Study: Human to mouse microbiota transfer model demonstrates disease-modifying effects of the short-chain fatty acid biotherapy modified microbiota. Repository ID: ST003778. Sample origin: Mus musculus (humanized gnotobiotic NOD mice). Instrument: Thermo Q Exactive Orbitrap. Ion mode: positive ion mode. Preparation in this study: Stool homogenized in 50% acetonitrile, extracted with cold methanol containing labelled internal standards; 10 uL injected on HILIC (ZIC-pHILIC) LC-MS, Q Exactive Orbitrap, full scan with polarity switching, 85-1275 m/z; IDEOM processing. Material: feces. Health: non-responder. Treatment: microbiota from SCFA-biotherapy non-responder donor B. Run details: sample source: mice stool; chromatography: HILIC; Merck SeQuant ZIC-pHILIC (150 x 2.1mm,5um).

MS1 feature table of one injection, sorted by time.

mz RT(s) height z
272.124 891 5.1e6 -
256.082 891 3.2e6 -
170.043 891 2.5e6 -
282.157 891 1.4e6 -
488.199 891 1.3e6 -
314.136 891 1.3e6 -
154.075 892 4.1e6 -
148.051 892 2.9e6 -
226.083 892 2.8e6 -
365.204 892 2.8e6 1
324.156 892 1.5e6 -
292.086 892 1.3e6 -
337.161 893 3.3e6 -
256.118 893 2.6e6 -
349.212 893 1.2e6 -
192.025 893 1.2e6 -
227.034 893 1.1e6 -
392.166 893 1.0e6 -
259.140 894 3.5e6 -
287.136 894 2.4e6 -
310.114 895 4.5e6 -
367.223 895 2.2e6 -
280.140 895 2.1e6 -
361.173 895 1.9e6 -
316.187 895 1.7e6 -
358.209 895 1.5e6 -
132.102 895 1.4e6 -
403.135 895 1.2e6 -
204.124 895 1.2e6 -
172.108 895 1.0e6 -
282.107 896 2.4e6 -
112.051 896 1.8e6 -
149.058 896 1.5e6 -
148.037 896 1.4e6 -
187.072 896 1.1e6 -
374.192 896 1.0e6 -
308.064 897 3.6e6 -
148.073 897 3.4e6 -
230.096 897 3.1e6 -
160.108 897 2.6e6 -
288.076 897 2.2e6 -
272.088 897 2.0e6 -
271.104 897 1.9e6 -
246.061 897 1.1e6 -
302.099 897 1.0e6 -
400.209 898 1.5e6 -
290.136 899 5.3e6 -
201.088 899 2.4e6 -
259.093 899 1.6e6 -
313.140 899 1.2e6 -
219.098 899 4.9e6 -
289.187 899 1.6e6 -
198.038 899 1.5e6 -
373.173 899 1.5e6 -
393.187 900 2.9e6 -
432.246 900 2.3e6 1
434.214 900 2.1e6 -
173.093 900 1.7e6 -
403.183 900 1.6e6 -
147.065 900 1.4e6 -
206.045 901 4.3e6 -
404.155 901 4.3e6 -
158.045 901 2.7e6 -
228.051 901 1.9e6 -
216.098 901 1.7e6 -
277.123 902 4.7e6 -
172.061 902 3.4e6 -
447.173 902 2.4e6 -
225.116 902 1.4e6 -
136.064 903 4.0e6 -
188.056 903 3.5e6 -
274.092 903 1.6e6 -
466.231 903 1.5e6 -
295.138 903 1.3e6 -
369.213 903 1.1e6 -
176.111 903 1.1e6 -
101.071 903 1.1e6 -
169.059 904 2.5e6 -
332.182 904 1.6e6 -
264.048 904 1.4e6 -
240.135 905 4.0e6 1
236.124 905 2.8e6 -
264.108 905 2.5e6 -
283.129 905 1.2e6 -
242.066 905 1.1e6 -
458.265 906 4.3e6 -
453.209 906 2.4e6 -
288.120 906 2.0e6 -
432.211 906 1.1e6 -
414.139 906 1.1e6 -
448.205 906 1.0e6 -
315.167 906 1.0e6 -
231.109 907 2.2e6 -
272.172 907 1.5e6 -
421.193 907 1.3e6 -
206.066 907 1.0e6 -
311.161 908 1.9e6 -
293.135 908 1.6e6 -
405.160 908 1.6e6 -
398.202 908 1.6e6 -
406.132 908 1.6e6 -
244.166 908 1.4e6 -
316.163 908 1.1e6 -
249.108 909 1.7e6 -
303.178 909 1.3e6 -
319.163 909 1.2e6 -
256.621 909 1.2e6 -
459.269 909 1.3e6 -
533.293 909 1.3e6 -
399.176 909 1.1e6 -
254.151 909 1.0e6 -
312.083 911 2.9e6 -
371.229 911 1.8e6 -
335.064 911 1.6e6 -
381.186 911 1.6e6 -
428.178 911 1.1e6 -
376.184 912 3.4e6 -
384.151 912 3.1e6 -
481.215 912 3.0e6 -
116.034 912 2.0e6 -
285.144 912 1.6e6 -
362.192 912 1.5e6 -
234.109 912 1.0e6 -
334.161 913 2.2e6 -
286.126 913 1.2e6 -
321.166 913 1.2e6 -
245.113 914 2.2e6 -
139.056 915 1.6e6 -
173.021 915 1.6e6 -
88.039 915 1.2e6 -
296.161 915 1.0e6 -
174.088 916 2.4e6 -
469.204 916 1.1e6 -
387.177 916 1.1e6 -
331.126 917 3.2e6 -
260.124 917 2.4e6 -
192.087 917 1.5e6 -
403.173 917 1.2e6 -
118.122 919 1.4e6 -
266.101 919 1.3e6 -
386.204 920 1.8e6 -
344.255 920 1.5e6 -
248.059 920 1.1e6 -
132.077 920 1.1e6 -
118.093 920 5.4e6 -
275.136 920 2.8e6 -
336.048 920 2.5e6 -
323.132 920 2.2e6 -
501.230 920 2.0e6 -
223.093 920 1.7e6 -
330.176 920 1.2e6 -
315.178 920 1.1e6 -
266.087 921 3.8e6 -
119.084 921 2.7e6 -
339.107 921 1.4e6 -
224.129 921 1.0e6 -
289.151 922 2.8e6 -
249.117 922 1.6e6 -
133.061 922 1.3e6 -
450.170 922 1.1e6 -
279.134 922 1.0e6 -
409.182 922 1.0e6 -
331.150 923 3.2e6 -
130.159 923 3.0e6 -
232.046 923 1.8e6 -
319.125 923 1.7e6 -
233.125 923 1.2e6 -
230.103 924 1.1e6 -
118.102 925 4.2e6 -
460.157 925 1.1e6 -
118.098 926 3.9e6 -
346.135 926 2.6e6 -
266.075 926 2.0e6 -
432.173 926 1.6e6 -
139.068 926 1.4e6 -
266.163 926 1.4e6 -
374.144 926 1.2e6 -
104.059 926 1.1e6 -
212.122 927 4.1e6 -
345.165 927 4.0e6 1
310.176 927 2.4e6 1
373.160 927 2.3e6 1
415.146 927 2.0e6 -
203.114 928 4.9e6 -
447.209 928 1.8e6 -
163.060 928 1.4e6 -
295.114 928 1.3e6 -
458.226 928 1.1e6 -
104.063 928 1.1e6 -
265.139 928 1.1e6 -
291.119 929 1.4e6 -
491.248 929 1.0e6 -
148.097 930 3.6e6 -
572.312 930 1.3e6 -
385.197 930 1.1e6 -
162.088 930 1.1e6 -
362.145 930 1.3e6 -
175.108 931 1.4e6 -
422.106 931 1.1e6 -
165.095 931 1.0e6 -
